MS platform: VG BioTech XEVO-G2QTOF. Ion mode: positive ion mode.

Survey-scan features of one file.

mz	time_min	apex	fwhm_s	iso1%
568.485	11.62	3.1e2	1	-
158.117	11.62	4.1e2	2	-
235.179	11.62	3.0e2	2	-
191.959	11.62	2.8e2	2	-
785.447	11.62	6.1e2	1	-
897.593	11.62	6.0e2	3	-
236.963	11.62	4.6e2	1	-
941.607	11.62	4.5e2	2	53
289.147	11.62	4.2e2	1	-
722.479	11.62	3.9e2	1	-
234.962	11.63	3.6e2	3	-
941.642	11.63	2.9e2	2	-
254.157	11.63	3.1e2	1	-
897.569	11.63	4.9e2	1	-
490.283	11.63	3.9e2	1	-
809.528	11.64	6.8e2	2	-
226.180	11.64	4.2e2	1	-
289.135	11.64	3.2e2	1	-
153.138	11.64	6.5e2	3	-
236.142	11.64	3.3e2	4	-
678.472	11.64	3.8e2	1	-
941.627	11.64	3.8e2	1	-
349.175	11.64	5.9e2	1	25
281.295	11.64	5.6e2	1	-
898.596	11.64	3.1e2	4	-
365.180	11.64	3.0e2	1	-
656.532	11.64	3.0e2	2	-
353.208	11.64	2.9e2	2	-
158.120	11.65	3.8e2	1	-
589.413	11.65	6.3e2	1	-
254.155	11.65	3.7e2	3	-
363.154	11.65	3.6e2	1	-
677.459	11.65	6.6e2	2	43
289.139	11.65	5.8e2	1	-
457.317	11.65	3.7e2	1	-
289.142	11.66	5.3e2	1	-
457.269	11.66	4.2e2	1	-
501.362	11.66	3.3e2	1	-
112.086	11.66	3.0e2	2	-
897.583	11.66	5.5e2	2	52
281.297	11.66	3.4e2	2	-
525.214	11.66	2.9e2	1	-
721.491	11.66	7.1e2	1	32
525.232	11.66	2.9e2	1	-
590.398	11.66	3.1e2	1	-
245.115	11.67	7.2e2	3	-
457.282	11.67	3.4e2	1	-
354.411	11.67	3.1e2	2	-
367.185	11.67	4.4e2	4	-
353.204	11.67	2.9e2	1	-
722.484	11.67	2.9e2	1	-
225.167	11.67	5.3e2	4	-
853.566	11.67	4.8e2	2	-
130.160	11.67	4.6e2	1	-
240.160	11.68	5.3e2	1	27
158.118	11.68	4.5e2	2	-
226.179	11.68	3.7e2	3	-
399.190	11.68	2.9e2	2	-
338.342	11.68	3.1e2	1	-
379.146	11.68	2.8e2	1	-
545.390	11.68	3.1e2	1	-
367.185	11.69	3.8e2	1	-
766.524	11.69	2.8e2	1	-
353.210	11.69	4.1e2	1	-
525.226	11.69	4.0e2	1	-
202.179	11.69	3.4e2	1	-
136.020	11.69	3.0e2	1	-
144.984	11.69	7.2e2	1	-
501.343	11.69	5.2e2	1	-
367.192	11.69	4.6e2	1	-
365.176	11.70	3.7e2	1	-
413.173	11.70	3.3e2	1	-
234.964	11.70	3.2e2	4	-
429.233	11.70	3.0e2	0	-
633.431	11.70	4.7e2	2	-
254.154	11.70	4.4e2	1	-
765.512	11.70	3.7e2	2	53
383.182	11.70	3.6e2	2	-
335.199	11.70	5.7e2	10	-
809.530	11.70	4.7e2	2	-
381.178	11.70	3.6e2	1	-
170.094	11.70	3.2e2	2	-
104.110	11.70	3.6e2	1	-
124.086	11.71	6.6e2	13	-
289.140	11.71	5.8e2	1	-
545.381	11.71	3.6e2	2	-
182.187	11.71	2.9e2	1	-
351.194	11.71	5.5e2	2	-
240.158	11.72	4.7e2	1	-
354.411	11.72	3.1e2	4	-
254.151	11.73	4.3e2	1	-
351.184	11.73	3.9e2	2	-
363.153	11.73	3.6e2	1	-
351.195	11.73	5.0e2	1	-
367.186	11.73	4.6e2	0	-
637.399	11.73	4.2e2	1	-
231.101	11.73	3.3e2	1	-
365.181	11.73	3.2e2	1	-
124.084	11.73	6.3e2	1	-
458.271	11.73	3.1e2	3	-
171.144	11.73	3.9e2	1	-
349.177	11.73	5.7e2	4	31
353.209	11.73	3.6e2	2	-
721.472	11.73	3.1e2	2	-
419.320	11.74	7.2e2	3	21
226.180	11.74	3.2e2	1	-
501.361	11.74	3.0e2	1	-
225.166	11.74	4.2e2	1	-
104.109	11.74	3.7e2	1	-
351.193	11.74	4.0e2	1	-
171.149	11.74	6.1e2	4	-
349.173	11.75	4.5e2	1	-
236.143	11.75	4.1e2	3	-
677.458	11.75	3.1e2	2	-
337.209	11.75	2.8e2	2	-
363.159	11.75	3.6e2	3	-
202.182	11.75	3.5e2	1	-
351.200	11.75	4.3e2	2	-
458.281	11.75	2.8e2	1	-
419.312	11.75	5.3e2	1	-
158.119	11.75	4.3e2	1	-
353.206	11.76	3.4e2	1	-
365.170	11.76	5.5e2	3	-
111.019	11.76	3.9e2	1	-
187.123	11.76	2.9e2	1	-
207.161	11.76	3.0e2	1	-
289.142	11.76	7.2e2	2	-
240.158	11.76	3.4e2	2	-
353.217	11.77	3.8e2	1	-
349.179	11.77	7.2e2	2	-
367.188	11.77	5.6e2	4	-
254.153	11.77	3.7e2	2	-
100.074	11.77	3.8e2	2	-
279.092	11.77	3.1e2	1	-
335.199	11.78	6.5e2	7	-
637.409	11.78	6.0e2	4	-
419.306	11.78	4.6e2	1	-
234.965	11.78	2.9e2	1	-
240.162	11.78	4.2e2	1	-
233.079	11.78	3.0e2	2	-
365.169	11.79	4.2e2	1	-
236.140	11.79	3.1e2	2	-
225.169	11.79	4.8e2	2	-
251.185	11.80	2.8e2	3	-
637.417	11.80	4.4e2	2	-
158.117	11.80	4.2e2	3	-
457.276	11.80	3.7e2	1	-
813.479	11.81	5.1e2	0	-
289.146	11.81	4.5e2	1	-
226.180	11.81	3.5e2	2	-
236.141	11.81	4.2e2	3	-
200.162	11.81	3.1e2	1	-
225.164	11.82	4.0e2	1	-
351.196	11.82	4.6e2	2	-
254.156	11.82	3.6e2	2	-
335.190	11.82	3.5e2	2	-
146.978	11.82	4.1e2	1	-
240.160	11.82	3.4e2	1	-
171.149	11.83	6.7e2	1	-
170.095	11.83	2.8e2	1	-
289.140	11.83	5.7e2	1	-
787.455	11.84	2.9e2	1	-
226.180	11.84	3.6e2	1	-
240.154	11.84	3.5e2	1	-
225.168	11.84	5.8e2	1	-
525.228	11.84	3.6e2	2	-
814.492	11.85	6.2e2	2	-
363.156	11.85	2.9e2	3	-
289.143	11.85	5.3e2	2	-
637.410	11.85	4.0e2	2	-
349.175	11.85	7.0e2	2	-
104.107	11.85	5.4e2	1	-
225.164	11.86	3.1e2	1	-
367.190	11.86	5.0e2	1	-
171.145	11.86	3.8e2	1	-
226.175	11.86	3.0e2	1	-
112.086	11.87	3.1e2	3	-
351.191	11.87	4.5e2	3	-
354.409	11.87	3.4e2	2	-
158.118	11.87	3.5e2	1	-
136.020	11.87	3.4e2	1	-
353.206	11.87	3.0e2	1	-
515.855	11.87	2.8e2	1	-
171.149	11.88	6.2e2	3	-
240.156	11.88	3.4e2	2	-
254.157	11.88	3.1e2	1	-
226.180	11.88	2.8e2	2	-
254.153	11.88	4.9e2	2	-
240.161	11.88	2.9e2	1	-
349.180	11.88	5.4e2	2	-
111.019	11.89	3.5e2	3	-
335.202	11.89	5.0e2	2	-
225.167	11.89	5.0e2	3	-
548.332	11.89	4.0e2	4	-
365.170	11.89	3.7e2	3	-
349.174	11.89	6.0e2	1	27
548.325	11.89	3.4e2	1	-
363.156	11.90	4.1e2	2	-
970.632	11.90	2.9e2	1	-
813.500	11.90	4.5e2	1	-
351.195	11.90	4.0e2	1	-
187.125	11.90	2.9e2	4	-
340.341	11.90	2.9e2	1	-
289.143	11.90	5.8e2	2	-
240.160	11.90	4.5e2	1	-
158.120	11.90	3.7e2	1	-
970.656	11.90	3.1e2	6	-
112.085	11.90	3.6e2	1	-
504.309	11.90	6.4e2	2	-
354.407	11.91	2.9e2	2	-
429.239	11.91	2.9e2	2	-
926.645	11.91	2.8e2	2	-
813.486	11.91	3.3e2	1	43
526.312	11.91	5.1e2	1	-
335.197	11.91	4.6e2	1	-
504.808	11.91	4.5e2	2	-
254.157	11.91	4.0e2	1	-
381.166	11.91	3.3e2	3	-
130.162	11.91	3.3e2	1	-
570.342	11.91	3.0e2	2	-
525.221	11.91	2.9e2	1	-
881.598	11.91	6.0e2	1	-
158.116	11.91	2.9e2	0	-
1013.663	11.92	2.9e2	2	-
202.181	11.92	2.8e2	2	-
236.962	11.92	4.6e2	1	-
793.536	11.92	3.6e2	1	-
526.812	11.92	3.0e2	1	-
969.670	11.92	4.4e2	1	-
349.178	11.92	5.8e2	2	-
882.615	11.92	3.0e2	1	-
236.144	11.92	3.9e2	2	-
881.583	11.93	3.6e2	1	-
130.159	11.93	6.9e2	1	-
335.202	11.93	6.4e2	1	-
349.184	11.93	4.5e2	0	-
526.821	11.93	4.2e2	1	77
504.304	11.94	6.4e2	7	-
969.643	11.94	5.4e2	3	-
926.619	11.94	3.8e2	3	-
482.295	11.94	4.0e2	2	-
104.107	11.94	4.9e2	8	-
504.813	11.94	4.1e2	2	-
526.315	11.96	5.1e2	2	-
837.553	11.96	4.6e2	2	-
187.125	11.96	3.7e2	3	-
882.613	11.96	3.2e2	2	-
234.964	11.97	4.7e2	4	-
254.152	11.97	4.6e2	3	-
684.569	11.97	3.2e2	2	33
795.549	11.97	2.8e2	3	-
772.612	11.97	2.8e2	2	-
240.162	11.97	4.8e2	2	-
367.191	11.97	4.5e2	3	-
838.572	11.97	4.2e2	5	-
225.166	11.97	4.0e2	1	-
705.474	11.97	3.4e2	2	-
236.963	11.97	4.5e2	3	-
504.801	11.97	3.8e2	3	-
706.482	11.97	2.8e2	2	-
363.156	11.97	4.6e2	3	-
354.409	11.97	4.0e2	6	-
335.209	11.97	3.8e2	2	-
226.180	11.97	4.2e2	3	-
236.966	11.97	4.1e2	2	-
794.544	11.97	3.8e2	3	-
526.320	11.98	5.4e2	2	-
351.191	11.98	4.3e2	4	-
504.300	11.98	5.7e2	1	-
837.556	11.98	6.3e2	1	-
969.643	11.98	3.8e2	2	-
526.822	11.98	3.0e2	3	-
254.158	11.98	2.9e2	1	27
367.185	11.98	4.3e2	2	-
925.635	11.99	5.3e2	1	51
706.496	11.99	3.7e2	3	-
526.311	11.99	3.4e2	1	-
130.158	11.99	4.4e2	3	-
236.959	11.99	3.4e2	1	-
381.169	11.99	2.8e2	2	-
882.617	11.99	2.8e2	2	-
750.523	11.99	3.8e2	2	-
111.021	11.99	3.4e2	4	-
640.537	11.99	3.2e2	2	-
231.101	11.99	3.1e2	1	-
353.213	11.99	4.0e2	1	-
136.022	11.99	3.1e2	1	-
349.177	11.99	6.9e2	7	-
504.311	11.99	4.2e2	2	-
351.201	11.99	3.0e2	1	-
231.098	11.99	2.8e2	1	-
662.469	12.00	4.4e2	1	-
234.967	12.00	2.9e2	1	-
925.620	12.00	5.1e2	1	-
706.507	12.00	3.6e2	1	-
705.490	12.00	7.0e2	1	-
661.455	12.00	5.4e2	2	-
240.157	12.00	3.1e2	1	-
617.440	12.00	6.2e2	3	43
236.146	12.00	3.1e2	4	-
837.557	12.00	4.6e2	1	-
335.201	12.01	6.7e2	2	-
367.184	12.01	3.6e2	0	-
548.326	12.01	3.0e2	1	-
882.604	12.01	2.9e2	1	-
573.428	12.01	4.0e2	1	-
837.582	12.01	3.8e2	1	-
529.388	12.01	4.0e2	2	32
254.150	12.01	3.2e2	2	-
171.148	12.01	6.9e2	3	-
504.303	12.01	3.8e2	3	-
112.086	12.01	3.3e2	1	-
187.125	12.01	3.1e2	1	-
225.169	12.01	3.1e2	1	-
485.361	12.02	3.9e2	2	-
104.107	12.02	6.6e2	5	-
100.077	12.02	2.8e2	1	-
749.515	12.02	6.9e2	2	75
363.155	12.02	3.0e2	0	-
705.489	12.02	7.1e2	2	52
573.418	12.02	4.8e2	1	-
234.964	12.02	4.3e2	2	-
353.206	12.02	3.5e2	1	-
881.578	12.02	3.2e2	1	-
705.499	12.02	6.1e2	2	-
130.158	12.03	5.3e2	2	-
351.193	12.03	5.0e2	2	-
793.565	12.03	3.2e2	1	-
337.215	12.03	3.0e2	1	-
485.352	12.03	3.8e2	1	-
170.096	12.03	3.2e2	6	-
837.592	12.03	2.9e2	1	-
793.529	12.04	4.3e2	1	-
363.157	12.04	2.8e2	0	-
573.412	12.04	4.7e2	3	-
111.019	12.04	3.4e2	1	-
349.181	12.04	5.7e2	2	-
351.186	12.04	3.0e2	1	32
728.580	12.04	3.0e2	1	-
225.172	12.04	3.3e2	1	-
367.184	12.05	4.7e2	2	-
234.961	12.05	4.4e2	1	-
226.175	12.05	3.1e2	1	-
749.528	12.05	4.6e2	1	-
365.175	12.05	2.9e2	1	-
351.192	12.06	4.4e2	2	-
338.344	12.06	3.3e2	2	-
240.159	12.06	3.9e2	3	-
837.559	12.06	3.6e2	1	-
289.142	12.06	6.5e2	5	-
365.167	12.06	4.8e2	1	-
158.118	12.06	2.8e2	1	-
236.147	12.06	2.8e2	1	-
236.962	12.07	4.8e2	3	-
289.134	12.07	4.0e2	1	-
661.454	12.07	3.5e2	1	-
363.156	12.07	3.1e2	1	-
529.384	12.07	3.7e2	2	46
338.337	12.07	3.1e2	3	-
225.167	12.07	5.5e2	3	-
254.155	12.07	4.1e2	4	-
354.405	12.07	3.3e2	4	-
289.147	12.08	5.1e2	1	-
236.143	12.08	3.1e2	1	-
573.421	12.08	3.0e2	1	-
749.515	12.08	3.4e2	2	-
661.476	12.08	3.1e2	1	-
158.115	12.08	3.6e2	0	-
112.086	12.08	3.4e2	1	-
354.415	12.08	3.1e2	1	-
170.095	12.08	3.0e2	2	-
225.173	12.08	2.9e2	2	-
335.197	12.08	7.0e2	10	-
428.377	12.09	3.4e2	2	-
187.125	12.09	3.2e2	1	-
171.154	12.09	3.2e2	1	-
226.178	12.09	4.0e2	1	-
146.980	12.09	5.1e2	4	-
353.200	12.09	2.9e2	1	-
472.436	12.10	2.8e2	1	-
363.154	12.10	3.7e2	1	-
466.333	12.11	6.7e2	0	-
335.202	12.11	5.3e2	2	-
185.117	12.11	4.1e2	1	-
236.140	12.11	3.5e2	1	-
351.193	12.11	4.9e2	2	-
467.333	12.11	4.5e2	3	-
236.150	12.11	3.0e2	1	-
349.180	12.11	4.6e2	1	-
365.164	12.11	3.5e2	1	-
289.140	12.12	4.3e2	1	-
240.157	12.12	4.3e2	1	-
158.117	12.12	4.1e2	2	-
231.100	12.12	2.9e2	1	-
170.093	12.12	2.8e2	1	-
130.158	12.12	6.6e2	5	-
335.190	12.12	3.8e2	2	-
187.125	12.12	2.9e2	3	-
185.114	12.13	3.0e2	1	-
354.415	12.13	3.2e2	1	-
